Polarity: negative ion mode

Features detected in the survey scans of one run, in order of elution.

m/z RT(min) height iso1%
119.916 9.39 3.0e0 -
144.924 9.42 1.6e1 -
161.867 9.42 1.3e1 -
309.175 9.42 5.1e0 -
187.977 9.43 8.9e0 -
101.931 9.43 5.9e0 -
137.011 9.44 3.6e1 -
236.102 9.44 3.5e1 -
221.151 9.44 2.2e1 -
100.935 9.45 2.4e1 -
160.840 9.45 1.6e1 -
183.018 9.46 1.1e1 -
159.865 9.46 6.1e0 -
173.874 9.47 1.7e1 -
122.896 9.47 7.1e0 -
161.856 9.48 1.2e1 -
103.925 9.49 1.6e1 -
168.987 9.50 1.1e1 -
368.975 9.51 3.4e1 -
160.845 9.51 1.4e1 -
195.810 9.51 9.1e0 -
186.889 9.51 6.1e0 -
134.991 9.53 1.2e1 -
101.941 9.53 9.8e0 -
144.906 9.53 8.1e0 -
168.843 9.54 6.1e0 -
129.873 9.54 4.1e0 -
178.982 9.55 1.0e1 -
163.856 9.56 8.3e0 -
101.947 9.56 6.1e0 -
265.173 9.56 6.1e0 -
188.851 9.56 4.1e0 -
249.164 9.56 3.0e0 -
173.924 9.56 3.0e0 -
104.931 9.56 4.1e0 -
206.978 9.57 1.9e1 -
215.864 9.57 5.1e0 -
199.847 9.58 7.1e0 -
178.977 9.59 1.1e1 -
180.860 9.59 1.0e1 -
